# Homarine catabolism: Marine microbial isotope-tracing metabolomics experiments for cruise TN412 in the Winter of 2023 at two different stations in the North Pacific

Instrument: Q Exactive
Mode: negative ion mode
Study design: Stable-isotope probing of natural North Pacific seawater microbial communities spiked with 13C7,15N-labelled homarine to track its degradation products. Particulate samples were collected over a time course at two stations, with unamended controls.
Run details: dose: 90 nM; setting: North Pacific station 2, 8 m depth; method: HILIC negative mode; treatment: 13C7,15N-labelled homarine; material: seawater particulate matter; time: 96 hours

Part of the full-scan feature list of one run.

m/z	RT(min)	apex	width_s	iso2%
87.008	10.39	5.4e5	13	-
61.987	10.44	1.4e6	5	-
199.037	10.45	6.3e5	9	-
61.987	10.50	1.4e6	4	-
195.810	10.56	1.3e6	7	-
164.835	10.56	6.6e5	8	-
134.883	10.58	5.2e5	37	-
130.888	10.59	6.8e6	37	41
128.891	10.59	5.9e6	37	-
160.841	10.61	2.2e6	4	-
162.838	10.61	2.1e6	4	-
197.808	10.61	1.6e6	5	-
154.017	10.77	1.7e6	13	-
160.841	10.77	8.9e5	4	-
162.838	10.77	8.8e5	4	-
253.093	10.79	1.0e6	11	-
289.070	10.81	6.9e6	12	34
70.945	10.81	4.9e5	12	-
217.048	10.88	1.2e6	12	35
135.029	10.93	4.9e6	9	-
149.045	10.93	6.5e5	11	-
245.043	10.96	1.7e7	9	2
338.966	10.97	5.7e5	12	86
92.927	11.02	6.0e6	45	-
94.924	11.02	4.1e6	48	-
160.841	11.02	1.9e6	4	-
162.838	11.02	1.7e6	5	-
96.921	11.02	6.8e5	21	-
72.942	11.05	8.1e5	20	-
61.987	11.08	4.5e6	35	-
70.945	11.08	8.8e5	19	-
110.925	11.08	7.4e5	42	74
130.888	11.15	9.6e6	10	42
128.891	11.15	8.3e6	10	-
96.969	11.15	3.7e6	47	-
98.966	11.15	1.5e6	48	-
134.883	11.15	6.5e5	10	9
155.910	11.16	8.1e5	6	75
215.032	11.18	4.6e6	28	36
134.894	11.19	5.4e5	8	-
91.029	11.22	4.9e5	12	-
61.987	11.42	2.5e6	20	-
124.006	11.47	9.9e6	11	5
128.031	11.56	8.4e5	10	-
76.969	11.59	7.8e5	10	-
318.096	11.62	1.8e6	11	-
197.022	11.62	6.5e5	11	-
171.006	11.64	2.7e6	11	2
71.013	11.65	1.4e6	16	-
256.096	11.65	6.5e5	11	-
179.055	11.65	6.1e5	13	-
74.993	11.67	1.5e6	35	-
115.003	11.67	1.0e6	9	-
76.969	11.73	1.6e6	15	-
95.979	11.73	6.2e5	15	-
94.979	11.74	1.1e7	15	-
172.957	11.74	1.6e6	10	-
154.947	11.74	7.7e5	10	-
91.029	11.77	6.5e5	19	-
195.051	11.88	8.3e6	12	2
145.061	11.88	8.9e5	11	-
211.037	11.88	5.9e5	11	-
91.029	11.91	7.6e5	7	-
91.029	12.02	9.0e5	12	-
165.019	12.14	1.1e6	13	-
91.029	12.35	9.0e5	10	-
132.056	12.35	6.6e5	11	-
214.048	12.41	1.8e6	10	-
61.987	12.48	1.7e6	42	-
146.045	12.59	1.2e7	9	-
102.055	12.59	1.8e6	9	-
168.027	12.59	4.9e5	11	-
317.055	12.71	2.0e7	12	4
122.967	12.82	9.1e5	4	-
100.984	12.82	7.6e5	4	-
132.029	12.86	1.2e6	10	-
415.146	13.17	9.7e5	13	5
171.006	13.17	6.2e5	13	-
61.987	13.27	1.3e6	22	-
117.018	13.28	7.5e5	9	-
91.029	13.42	1.0e6	14	-
105.045	13.42	5.9e5	40	-
61.987	13.53	1.3e6	9	-
61.987	13.70	1.2e6	17	-
91.029	13.87	1.1e6	29	-
133.013	13.95	1.0e6	10	-
179.055	13.95	5.2e5	11	-
61.987	13.97	1.4e6	6	-
100.984	13.98	5.2e5	5	-
91.029	14.09	1.1e6	8	-
132.056	14.09	8.4e5	34	-
68.013	14.09	7.8e5	7	-
82.029	14.09	5.8e5	7	-
136.051	14.09	5.6e5	10	-
105.045	14.10	5.2e5	19	-
120.056	14.10	5.2e5	19	-
74.993	14.12	2.3e6	193	-
61.987	14.12	1.5e6	31	-
90.970	14.43	1.4e6	213	-
91.029	14.55	9.6e5	12	-
120.056	14.57	5.0e5	25	-
61.987	14.69	1.1e6	8	-
91.029	14.78	9.5e5	12	-
212.075	14.94	3.5e7	828	-
62.996	14.94	5.0e6	236	-
118.941	14.95	3.0e6	4	-
61.987	14.95	1.6e6	12	-
65.013	14.97	1.7e6	4	-
68.013	14.97	1.7e6	4	-
66.009	14.97	1.1e6	7	-
82.029	14.97	9.6e5	5	-
105.045	14.97	9.6e5	11	-
81.045	14.97	6.3e5	12	-
150.066	14.97	5.5e5	6	-
163.062	14.97	5.1e5	4	-
111.055	14.97	5.0e5	3	-
90.009	14.97	5.0e5	7	-
137.940	14.98	5.4e5	31	-
176.916	15.00	1.3e6	15	-
412.832	15.00	5.3e5	12	-
292.895	15.02	6.1e5	13	-
96.959	15.03	8.9e8	16	4
194.927	15.03	1.2e8	15	9
97.958	15.03	7.7e6	16	-
314.865	15.03	7.3e6	15	22
79.956	15.03	4.6e6	15	-
195.926	15.03	2.0e6	17	-
97.207	15.05	8.4e5	11	-
96.976	15.06	1.7e6	15	-
330.842	15.06	1.6e6	15	-
97.009	15.06	1.4e6	12	-
96.712	15.08	7.9e5	11	-
232.874	15.08	6.7e5	21	-
176.997	15.09	1.9e6	4	-
91.029	15.09	1.8e6	6	-
68.013	15.09	1.2e6	6	-
96.977	15.09	9.3e5	7	-
136.051	15.09	6.4e5	10	-
123.055	15.09	5.0e5	21	-
216.897	15.11	2.1e6	23	-
96.908	15.11	1.4e6	10	-
216.909	15.17	3.0e6	20	-
61.001	15.20	6.8e5	29	-
157.051	15.20	5.7e5	7	-
61.001	15.23	5.4e5	9	-
152.917	15.25	8.5e5	27	-
136.939	15.28	2.6e6	31	-
61.017	15.31	7.2e5	8	-
120.056	15.36	8.8e5	23	-
90.970	15.48	1.2e6	16	-
88.987	15.53	6.0e5	14	-
61.987	15.77	1.1e6	9	-
61.987	16.11	9.0e5	7	-
61.987	16.29	8.9e5	8	-
96.959	16.32	1.5e6	5	-
91.029	16.32	1.4e6	56	-
96.959	16.38	8.5e5	4	-
94.979	16.43	8.5e5	104	-
96.959	16.46	8.3e5	15	-
82.029	16.46	7.2e5	39	-
105.045	16.55	6.0e5	29	-
61.987	16.60	9.2e5	9	-
136.051	16.63	7.3e5	45	-
61.987	16.89	9.6e5	14	-
61.987	17.08	9.4e5	9	-
116.927	17.10	1.1e6	58	-
132.983	17.18	5.6e5	71	-
61.987	17.24	9.3e5	9	-
61.987	17.41	9.7e5	9	-
116.927	17.62	2.1e6	16	-
61.987	17.68	8.9e5	7	-
81.045	17.68	5.9e5	114	-
61.017	17.68	5.0e5	13	-
61.987	17.74	8.4e5	21	-
91.029	17.89	1.8e6	60	-
68.013	17.89	1.3e6	33	-
136.051	17.89	9.0e5	48	-
66.008	17.89	8.3e5	9	-
82.029	17.89	7.6e5	38	-
81.045	17.89	5.6e5	52	-
120.056	17.92	7.1e5	31	-
105.045	17.94	6.9e5	47	-
94.979	17.97	7.1e5	45	-
116.927	17.97	5.9e5	6	-
61.987	18.11	9.2e5	10	-
80.964	18.14	5.2e5	109	-
132.983	18.25	5.9e5	85	-
61.987	18.47	8.9e5	6	-
116.927	18.50	5.5e5	16	-
82.029	18.79	6.4e5	25	-
94.979	18.85	6.3e5	14	-
61.987	19.02	8.0e5	6	-
238.892	19.07	1.5e6	11	-
61.987	19.07	8.4e5	11	-
118.941	19.08	6.3e5	9	-
158.925	19.12	5.3e5	11	-
94.979	19.13	6.1e5	52	-
91.029	19.21	1.4e6	93	-
132.056	19.21	1.3e6	104	-
68.013	19.21	1.0e6	58	-
105.045	19.21	7.3e5	53	-
120.056	19.21	7.3e5	10	-
136.051	19.21	6.7e5	30	-
121.051	19.21	5.9e5	62	-
81.045	19.21	5.2e5	24	-
90.009	19.21	4.9e5	8	-
61.987	19.32	7.6e5	11	-
116.927	19.44	5.4e5	15	-
61.987	19.46	8.0e5	8	-
120.056	19.55	6.0e5	17	-
81.045	19.59	4.9e5	19	-
120.056	19.63	5.3e5	6	-
61.987	19.67	7.7e5	27	-
132.983	19.69	5.6e5	43	-
120.056	19.81	6.7e5	52	-
105.045	19.81	5.9e5	22	-
94.979	19.83	5.8e5	16	-
61.017	19.87	5.2e5	11	-
68.013	19.97	1.0e6	35	-
132.983	20.06	6.1e5	56	-
94.979	20.14	5.4e5	6	-
105.045	20.20	5.4e5	18	-
61.987	20.23	7.7e5	4	-
68.013	20.29	9.0e5	11	-
94.979	20.35	5.6e5	23	-
61.987	20.38	8.0e5	5	-
61.987	20.43	6.9e5	3	-
61.987	20.51	7.4e5	6	-
120.056	20.60	5.1e5	6	-
61.987	20.62	7.8e5	12	-
94.979	20.71	5.3e5	12	-
132.983	20.74	5.7e5	17	-
94.979	20.79	5.4e5	4	-
105.045	20.85	6.7e5	45	-
120.056	20.85	6.5e5	27	-
94.979	20.85	5.2e5	21	-
82.029	20.93	6.6e5	45	-
61.987	20.94	7.5e5	18	-
81.045	20.94	5.5e5	62	-
132.983	20.97	5.7e5	6	-
61.987	21.10	7.0e5	6	-
94.979	21.25	5.3e5	11	-
120.056	21.27	5.4e5	11	-
61.017	21.36	5.0e5	7	-
132.056	21.41	1.2e6	132	-
105.045	21.41	6.7e5	147	-
145.051	21.42	8.3e5	138	-
82.029	21.42	7.5e5	47	-
90.009	21.42	5.0e5	112	-
61.987	21.45	7.5e5	25	-
132.983	21.48	5.9e5	37	-
81.045	21.48	5.4e5	16	-
94.979	21.48	5.0e5	10	-
76.987	21.55	6.1e5	5	-
132.983	21.78	5.5e5	12	-
81.045	21.79	5.1e5	19	-
61.017	21.84	5.0e5	10	-
120.056	21.92	7.3e5	101	-
132.983	22.06	5.9e5	20	-
94.979	22.10	5.2e5	38	-
135.944	22.24	5.0e5	177	-
61.987	22.40	6.4e5	11	-
76.987	22.44	9.0e5	5	-
82.029	22.44	8.1e5	20	-
94.979	22.57	4.9e5	33	-
61.987	22.58	6.2e5	4	-
61.987	22.66	6.1e5	6	-
61.987	22.85	1.2e6	41	-
82.029	22.89	7.2e5	38	-
132.056	22.95	7.0e5	7	-
132.056	23.11	6.3e5	32	-
76.990	23.19	5.0e5	7	-
74.993	23.23	3.5e6	561	-
82.029	23.26	6.4e5	14	-
132.983	23.28	8.3e5	91	-
76.987	23.31	9.3e5	22	-
76.990	23.34	5.2e5	9	-
75.993	23.39	5.3e5	31	-
82.029	23.42	7.4e5	11	-
73.016	23.54	9.2e5	12	-
65.997	23.60	6.8e5	24	-
132.056	23.60	6.2e5	4	-
61.987	23.60	5.9e5	4	-
93.008	23.63	5.0e5	11	-
124.051	23.70	5.4e5	71	-
65.997	23.71	7.2e5	7	-
132.056	23.71	7.2e5	6	-
108.019	23.73	7.0e5	7	-
132.983	23.77	6.5e5	7	-
76.990	23.77	5.3e5	18	-
132.056	23.82	7.6e5	15	-
111.019	23.82	7.3e5	33	-
81.045	23.82	6.3e5	110	-
93.008	23.82	6.1e5	10	-
81.045	23.93	6.1e5	8	-
76.987	23.94	2.9e6	8	-
73.016	23.94	1.5e6	8	-
96.008	24.02	6.6e5	33	-
132.983	24.04	7.4e5	18	-
75.008	24.05	6.9e5	27	-
108.019	24.07	7.6e5	20	-
93.008	24.07	6.0e5	25	-
76.990	24.07	5.0e5	43	-
90.970	24.08	2.6e6	377	-
82.029	24.08	1.2e6	50	-
99.019	24.08	8.7e5	45	-
65.997	24.08	8.4e5	22	-
132.056	24.08	8.0e5	22	-
111.019	24.08	7.9e5	8	-
96.008	24.08	7.7e5	26	-
105.045	24.08	6.5e5	33	-
69.008	24.08	6.5e5	28	-
81.045	24.10	6.7e5	9	-
111.019	24.24	7.4e5	8	-
105.045	24.24	5.5e5	6	-
75.008	24.27	7.4e5	10	-
132.983	24.33	6.2e5	27	-
76.987	24.39	4.2e6	19	-
73.016	24.39	2.4e6	29	-
111.019	24.39	6.4e5	5	-
99.019	24.41	7.4e5	8	-
69.008	24.41	6.3e5	26	-
75.008	24.58	8.0e5	6	-
111.019	24.61	8.3e5	16	-
108.019	24.61	8.1e5	25	-
105.045	24.61	5.5e5	15	-
93.008	24.63	5.8e5	25	-
140.965	24.72	9.7e5	20	-
76.987	24.78	3.6e6	4	-
123.019	24.78	5.0e5	11	-
91.029	24.85	2.1e6	113	-
114.019	24.85	5.2e5	16	-
76.987	24.87	2.0e6	4	-
96.987	24.88	2.3e6	7	-
140.977	24.95	3.9e6	11	-
